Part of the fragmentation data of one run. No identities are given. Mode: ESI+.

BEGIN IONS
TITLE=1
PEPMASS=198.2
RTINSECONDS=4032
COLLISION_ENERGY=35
82.8 100
97.0 94
106.9 62
121.0 60
111.0 54
69.0 51
94.9 49
80.8 48
92.9 46
99.9 40
180.1 31
113.9 31
128.0 24
156.0 20
78.8 19
66.9 19
139.1 18
125.0 18
85.0 17
163.0 17
71.9 16
142.0 15
END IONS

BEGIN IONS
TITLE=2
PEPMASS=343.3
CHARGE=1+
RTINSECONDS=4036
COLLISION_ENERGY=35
325.2 100
307.3 4
240.2 2
247.2 2
END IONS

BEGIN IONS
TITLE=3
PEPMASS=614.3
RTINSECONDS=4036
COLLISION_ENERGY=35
595.7 100
578.2 86
528.2 78
605.8 60
535.4 51
442.5 48
352.3 41
590.5 40
597.2 38
394.2 35
569.2 31
518.2 28
524.2 28
614.5 27
543.0 27
456.5 26
440.1 26
596.5 25
383.4 24
434.4 24
482.3 23
424.5 22
END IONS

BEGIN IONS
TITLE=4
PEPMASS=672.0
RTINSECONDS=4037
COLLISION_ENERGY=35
653.2 100
618.4 69
455.5 66
412.4 65
481.4 61
456.5 61
463.0 49
393.3 47
567.1 47
661.6 40
635.1 37
527.1 37
613.2 36
598.4 35
625.3 34
636.0 32
209.1 31
599.8 29
626.3 28
523.3 28
295.1 25
541.2 24
END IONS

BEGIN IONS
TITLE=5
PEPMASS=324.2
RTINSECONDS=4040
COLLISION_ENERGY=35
268.2 100
212.1 3
END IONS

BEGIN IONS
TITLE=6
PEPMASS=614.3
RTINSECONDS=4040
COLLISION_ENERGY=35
596.4 100
595.4 66
597.4 38
527.9 35
541.9 32
236.1 25
568.0 24
605.8 21
334.8 21
577.9 20
467.1 20
478.6 18
569.3 16
196.2 16
389.2 16
336.7 15
554.1 14
525.7 13
523.8 12
227.2 12
357.2 11
471.5 10
END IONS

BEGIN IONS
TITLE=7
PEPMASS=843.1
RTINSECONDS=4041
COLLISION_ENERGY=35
825.7 100
384.4 69
833.4 69
293.2 60
736.5 54
818.3 48
810.2 44
555.5 42
754.4 41
727.3 39
579.7 35
560.4 31
698.4 26
349.1 24
802.7 21
824.4 21
483.6 17
415.4 16
605.6 15
520.5 13
781.6 12
533.2 11
END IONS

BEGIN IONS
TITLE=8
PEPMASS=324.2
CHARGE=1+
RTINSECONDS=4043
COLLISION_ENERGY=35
268.1 100
212.2 3
END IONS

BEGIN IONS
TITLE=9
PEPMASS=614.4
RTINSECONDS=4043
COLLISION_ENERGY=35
596.1 100
568.3 30
225.1 23
598.0 22
442.3 21
384.8 19
540.2 19
486.3 16
529.4 16
594.0 14
561.4 13
323.8 13
590.7 13
579.3 13
327.6 12
426.2 12
336.2 12
551.7 11
401.3 11
480.4 10
491.4 10
233.4 10
END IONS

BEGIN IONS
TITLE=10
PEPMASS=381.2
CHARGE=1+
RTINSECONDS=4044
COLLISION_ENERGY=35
363.3 100
308.5 6
323.2 5
293.1 5
364.3 5
209.1 4
321.1 4
237.1 2
335.2 2
345.2 2
END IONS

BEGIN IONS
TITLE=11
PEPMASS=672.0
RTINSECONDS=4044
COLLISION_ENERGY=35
653.4 100
635.3 50
648.3 49
447.3 45
539.3 44
567.3 43
654.5 40
580.2 39
294.2 35
351.1 34
505.7 32
619.2 32
484.3 28
597.2 26
450.8 26
583.3 24
334.0 23
381.1 23
483.6 23
612.1 23
439.2 23
284.6 22
END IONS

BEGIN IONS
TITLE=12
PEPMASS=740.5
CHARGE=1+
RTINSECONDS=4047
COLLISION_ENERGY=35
599.5 100
722.2 2
END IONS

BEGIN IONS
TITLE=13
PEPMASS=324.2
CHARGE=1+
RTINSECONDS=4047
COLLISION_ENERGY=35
268.1 100
212.1 3
END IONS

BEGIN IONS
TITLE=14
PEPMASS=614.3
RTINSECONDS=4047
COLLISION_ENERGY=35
596.3 100
577.9 55
560.5 53
458.9 49
568.4 48
440.2 45
281.1 36
590.8 35
253.0 33
353.1 32
554.5 30
500.0 28
582.4 28
357.7 28
227.4 26
545.5 26
486.2 22
571.6 21
442.2 21
367.0 20
579.4 20
597.2 20
END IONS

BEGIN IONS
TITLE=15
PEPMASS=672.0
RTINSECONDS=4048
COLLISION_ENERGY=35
653.7 100
567.3 46
588.6 45
613.2 25
211.1 23
568.3 22
652.6 22
541.2 22
498.7 21
511.5 21
611.1 21
635.8 19
523.4 18
513.4 18
277.3 17
599.4 17
651.2 17
489.6 17
584.1 15
527.6 15
597.2 15
626.2 14
END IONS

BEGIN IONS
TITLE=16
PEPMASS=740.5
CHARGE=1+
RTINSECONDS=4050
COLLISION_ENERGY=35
599.5 100
END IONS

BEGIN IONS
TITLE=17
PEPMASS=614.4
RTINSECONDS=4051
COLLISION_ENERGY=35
596.2 100
568.0 35
578.2 20
597.5 16
530.9 13
455.2 12
307.4 12
547.0 12
544.2 11
527.3 11
311.3 11
517.3 11
405.4 10
234.1 10
181.0 10
566.0 10
556.5 9
532.0 9
315.7 9
503.1 8
325.2 8
577.0 7
END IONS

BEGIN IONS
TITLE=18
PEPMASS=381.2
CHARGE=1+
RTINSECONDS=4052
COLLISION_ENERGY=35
363.2 100
323.3 9
364.2 5
293.2 5
321.4 5
291.1 4
335.4 4
193.1 3
372.2 3
195.1 3
237.2 2
337.4 2
209.0 2
295.2 2
307.2 2
END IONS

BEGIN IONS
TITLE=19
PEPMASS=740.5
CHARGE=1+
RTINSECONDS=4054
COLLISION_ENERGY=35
599.5 100
722.3 2
END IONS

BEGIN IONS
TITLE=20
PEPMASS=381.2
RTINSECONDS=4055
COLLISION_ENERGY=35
363.3 100
323.2 5
321.2 5
293.2 4
290.3 4
291.3 4
335.1 4
209.0 3
344.9 3
237.2 2
308.5 2
END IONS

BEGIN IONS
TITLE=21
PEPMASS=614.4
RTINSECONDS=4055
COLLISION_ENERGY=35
596.0 100
365.1 59
568.1 43
606.4 41
569.8 37
435.0 35
583.1 34
306.2 32
596.6 30
482.5 29
411.1 26
526.5 26
349.4 25
578.2 22
305.2 20
592.4 18
550.7 16
572.5 16
597.4 16
538.8 16
559.9 15
467.7 15
END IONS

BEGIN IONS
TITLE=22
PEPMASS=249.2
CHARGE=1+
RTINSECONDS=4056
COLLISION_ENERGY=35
173.0 100
114.9 39
231.1 20
116.9 16
174.9 14
240.3 5
191.0 4
100.8 4
193.1 4
207.1 4
203.1 3
220.9 3
188.9 3
213.2 2
133.0 2
END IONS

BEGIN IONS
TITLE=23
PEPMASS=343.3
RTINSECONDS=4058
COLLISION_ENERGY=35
325.2 100
307.3 5
END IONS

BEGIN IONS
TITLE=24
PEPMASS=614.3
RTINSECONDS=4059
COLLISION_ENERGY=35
596.2 100
602.7 79
517.6 66
569.1 50
601.0 43
572.7 40
227.2 38
554.1 38
547.3 34
336.3 33
586.7 30
307.3 29
444.4 25
445.3 25
582.3 25
349.4 24
467.4 24
614.2 23
419.1 22
305.5 21
331.2 20
597.5 17
END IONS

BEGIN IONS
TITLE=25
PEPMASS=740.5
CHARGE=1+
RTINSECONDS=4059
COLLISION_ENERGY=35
599.5 100
600.6 66
722.9 2
632.7 2
END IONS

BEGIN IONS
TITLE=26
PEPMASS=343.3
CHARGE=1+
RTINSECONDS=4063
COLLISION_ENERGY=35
325.3 100
307.2 4
END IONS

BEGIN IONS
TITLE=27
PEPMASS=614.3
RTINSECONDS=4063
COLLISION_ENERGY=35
578.5 100
595.5 57
568.2 48
379.2 46
368.5 46
443.5 43
597.3 42
525.7 38
349.5 38
585.7 38
554.6 34
556.2 32
465.6 31
434.2 31
569.4 30
446.5 27
295.2 26
506.3 25
540.4 25
286.9 24
432.2 23
358.2 23
END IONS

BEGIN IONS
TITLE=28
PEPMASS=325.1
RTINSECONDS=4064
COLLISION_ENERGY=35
268.1 100
269.2 22
289.1 6
307.3 3
212.1 3
288.4 2
END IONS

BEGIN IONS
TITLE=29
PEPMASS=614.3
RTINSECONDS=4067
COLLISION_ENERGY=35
518.1 100
596.0 91
195.0 74
590.2 72
524.4 68
586.4 59
285.7 55
560.0 52
290.1 47
227.2 47
479.6 46
432.4 43
469.5 40
597.0 39
439.0 37
307.5 37
221.0 32
553.4 31
483.8 31
238.1 30
328.1 29
456.4 28
END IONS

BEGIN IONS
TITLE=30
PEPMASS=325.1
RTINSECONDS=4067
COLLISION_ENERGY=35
268.2 100
269.2 19
288.8 4
307.3 4
212.1 3
END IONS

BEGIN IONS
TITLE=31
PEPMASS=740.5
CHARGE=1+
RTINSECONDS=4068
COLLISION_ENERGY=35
599.6 100
600.5 76
723.1 3
726.4 3
705.5 2
END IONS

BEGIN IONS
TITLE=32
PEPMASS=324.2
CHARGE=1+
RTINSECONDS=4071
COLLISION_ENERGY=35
268.1 100
212.1 4
END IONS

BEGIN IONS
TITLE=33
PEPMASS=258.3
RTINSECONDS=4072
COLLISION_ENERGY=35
240.3 100
85.0 2
END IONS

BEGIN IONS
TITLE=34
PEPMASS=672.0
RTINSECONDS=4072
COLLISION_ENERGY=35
567.4 100
653.6 68
654.7 60
613.4 43
641.4 40
497.6 35
324.2 34
597.3 29
467.7 28
553.7 24
457.1 24
369.5 23
557.5 22
267.1 22
435.9 22
407.1 22
498.4 19
634.9 19
522.9 19
383.2 18
427.4 18
329.2 17
END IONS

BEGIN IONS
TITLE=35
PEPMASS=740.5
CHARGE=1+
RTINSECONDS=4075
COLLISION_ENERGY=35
599.5 100
END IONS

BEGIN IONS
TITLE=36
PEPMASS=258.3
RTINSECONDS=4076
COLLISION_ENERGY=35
240.2 100
85.0 2
END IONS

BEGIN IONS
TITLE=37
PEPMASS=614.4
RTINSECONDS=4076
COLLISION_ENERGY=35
596.4 100
306.7 39
554.6 39
556.4 27
484.3 24
543.5 24
605.1 23
295.9 20
550.6 19
578.2 18
568.1 17
573.5 16
433.0 14
405.9 14
522.7 14
438.2 14
560.5 13
410.1 13
570.3 12
509.6 10
480.5 9
310.1 9
END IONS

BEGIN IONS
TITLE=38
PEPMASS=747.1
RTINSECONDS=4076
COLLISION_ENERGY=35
728.4 100
689.6 60
616.5 44
588.3 41
710.3 36
573.5 32
701.1 30
711.3 30
671.3 27
509.3 27
327.1 26
356.3 25
560.1 23
355.5 22
729.2 21
252.2 21
530.4 21
699.0 20
575.6 19
407.1 19
587.5 19
497.9 18
END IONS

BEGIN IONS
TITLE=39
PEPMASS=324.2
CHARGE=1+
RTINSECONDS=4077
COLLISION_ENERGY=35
268.1 100
212.0 3
END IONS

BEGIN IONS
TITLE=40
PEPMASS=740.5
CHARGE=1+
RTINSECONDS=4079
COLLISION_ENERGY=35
599.6 100
END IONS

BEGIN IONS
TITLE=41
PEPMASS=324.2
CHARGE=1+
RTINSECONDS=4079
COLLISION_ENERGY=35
268.2 100
212.1 4
END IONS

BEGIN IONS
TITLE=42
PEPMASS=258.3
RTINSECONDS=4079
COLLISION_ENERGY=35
240.2 100
END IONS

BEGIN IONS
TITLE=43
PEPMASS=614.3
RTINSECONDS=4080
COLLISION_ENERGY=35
596.3 100
595.4 45
307.3 25
506.1 25
584.7 23
433.1 22
410.4 20
578.5 19
524.1 19
306.0 18
567.2 18
568.0 18
341.3 17
569.0 16
482.3 16
594.4 15
566.3 14
525.1 12
485.4 12
302.3 11
514.5 11
560.8 10
END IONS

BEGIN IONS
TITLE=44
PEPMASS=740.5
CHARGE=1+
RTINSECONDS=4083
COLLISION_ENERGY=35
599.5 100
END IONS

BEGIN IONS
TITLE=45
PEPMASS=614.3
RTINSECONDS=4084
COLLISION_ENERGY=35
595.9 100
567.8 38
547.3 34
580.9 34
586.3 32
370.0 32
554.6 22
570.2 22
522.9 21
299.2 20
593.5 20
442.1 19
228.0 19
295.3 18
305.5 18
611.2 18
482.6 18
422.3 17
526.3 17
381.4 16
507.1 14
533.3 14
END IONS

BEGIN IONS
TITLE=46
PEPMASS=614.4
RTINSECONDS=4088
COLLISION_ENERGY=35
596.1 100
568.3 82
546.8 78
571.4 39
595.4 39
459.0 36
282.6 32
416.2 27
434.1 23
308.1 22
577.9 21
306.4 21
456.5 21
466.4 21
454.1 17
432.4 17
461.4 17
367.4 17
483.4 16
341.0 16
597.0 15
524.4 15
END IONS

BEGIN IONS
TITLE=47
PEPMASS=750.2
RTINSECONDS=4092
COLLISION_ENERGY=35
732.5 100
731.7 93
689.4 50
524.5 42
675.6 42
707.3 40
713.9 36
633.3 34
569.0 34
673.5 30
727.3 29
711.9 27
501.3 27
628.4 26
445.2 26
733.3 24
604.0 24
563.2 23
327.1 22
677.5 21
589.4 21
385.2 21
END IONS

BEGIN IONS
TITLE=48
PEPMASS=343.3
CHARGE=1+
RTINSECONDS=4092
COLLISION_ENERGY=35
325.2 100
307.2 2
END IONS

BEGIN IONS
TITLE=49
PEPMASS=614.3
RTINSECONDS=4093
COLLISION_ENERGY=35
596.0 100
581.4 100
597.3 97
307.4 85
349.7 68
386.3 57
423.2 55
508.3 55
338.3 53
569.0 53
272.3 52
546.7 50
579.4 49
253.5 49
306.2 46
370.4 46
393.0 45
265.2 45
410.1 45
464.4 44
427.5 43
361.9 42
END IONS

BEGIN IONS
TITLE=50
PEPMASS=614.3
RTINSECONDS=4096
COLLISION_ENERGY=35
596.2 100
349.7 58
369.2 53
268.0 43
309.1 42
597.4 41
591.6 40
554.6 38
516.7 33
564.4 29
578.6 29
553.4 28
252.9 27
426.4 24
451.1 23
381.2 23
473.4 22
481.1 22
547.2 21
405.4 20
384.1 19
543.7 19
END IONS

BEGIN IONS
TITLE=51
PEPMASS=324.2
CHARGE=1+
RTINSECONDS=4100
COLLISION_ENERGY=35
268.2 100
212.0 4
END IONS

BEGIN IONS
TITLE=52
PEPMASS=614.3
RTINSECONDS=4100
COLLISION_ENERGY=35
442.7 100
510.6 78
583.3 75
569.8 73
534.5 69
398.2 66
523.1 56
518.4 52
596.0 47
597.2 44
422.7 42
410.7 40
530.4 39
585.7 37
525.3 34
588.4 34
365.5 34
536.2 33
533.0 32
540.4 32
555.7 30
368.3 30
END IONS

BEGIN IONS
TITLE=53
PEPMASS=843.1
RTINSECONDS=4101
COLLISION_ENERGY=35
400.7 100
498.9 89
381.2 71
834.9 50
814.8 40
714.3 40
830.8 38
366.6 36
526.5 34
779.3 34
784.6 33
453.6 33
402.4 32
661.8 28
277.2 28
605.3 27
594.8 24
309.3 24
683.6 23
473.3 21
601.5 21
827.8 21
END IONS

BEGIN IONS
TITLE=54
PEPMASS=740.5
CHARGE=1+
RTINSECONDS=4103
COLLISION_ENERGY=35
599.6 100
END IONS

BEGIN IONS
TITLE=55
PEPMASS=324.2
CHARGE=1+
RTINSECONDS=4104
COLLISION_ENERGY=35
268.1 100
212.1 4
END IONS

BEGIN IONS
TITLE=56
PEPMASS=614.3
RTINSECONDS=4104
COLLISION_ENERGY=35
596.3 100
568.1 71
573.1 50
523.9 45
597.4 44
570.5 40
564.3 30
486.5 27
346.2 25
430.4 22
398.3 21
365.0 21
475.4 20
482.7 19
585.7 19
498.4 19
383.3 18
298.1 17
433.3 17
236.2 17
391.1 15
306.8 15
END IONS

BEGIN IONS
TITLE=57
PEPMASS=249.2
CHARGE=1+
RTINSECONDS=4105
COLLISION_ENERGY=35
173.0 100
114.9 34
231.2 18
116.8 8
175.0 8
100.9 4
239.9 4
207.1 3
189.0 3
203.0 3
135.0 3
137.0 2
213.1 2
192.9 2
190.9 2
END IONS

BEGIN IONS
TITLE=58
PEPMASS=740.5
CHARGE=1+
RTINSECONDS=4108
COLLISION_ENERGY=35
599.5 100
END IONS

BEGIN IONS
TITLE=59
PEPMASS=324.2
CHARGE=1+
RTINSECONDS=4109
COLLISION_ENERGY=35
268.1 100
212.1 3
END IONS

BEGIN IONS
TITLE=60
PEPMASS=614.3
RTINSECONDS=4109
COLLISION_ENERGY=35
596.2 100
569.9 100
567.5 71
597.3 70
504.9 47
564.5 42
550.4 39
441.2 36
456.2 36
278.2 33
587.0 31
307.4 28
466.1 25
357.2 25
566.7 23
474.3 20
421.0 20
296.2 20
578.7 19
499.4 19
396.2 19
442.2 18
END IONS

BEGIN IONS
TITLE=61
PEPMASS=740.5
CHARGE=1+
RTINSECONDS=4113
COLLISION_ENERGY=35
599.6 100
END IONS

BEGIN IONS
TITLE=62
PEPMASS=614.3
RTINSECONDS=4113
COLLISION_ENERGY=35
596.2 100
594.8 72
578.1 63
283.2 36
529.1 32
555.0 31
603.4 25
568.8 23
540.3 22
569.9 21
507.9 21
349.4 20
453.3 20
465.3 19
484.4 19
295.3 19
552.1 18
393.3 18
479.8 18
442.2 17
536.9 16
542.1 16
END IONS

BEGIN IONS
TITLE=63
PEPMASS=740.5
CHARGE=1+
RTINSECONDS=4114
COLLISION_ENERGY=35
599.5 100
600.6 54
END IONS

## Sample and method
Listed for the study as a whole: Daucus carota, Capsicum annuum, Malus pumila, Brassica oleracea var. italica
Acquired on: LTQ-FT (Thermo Fisher Scientific)
Run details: isolate: KDRI2022_SE62_KP001; tissue: fruit; organism: Malus pumila
Title: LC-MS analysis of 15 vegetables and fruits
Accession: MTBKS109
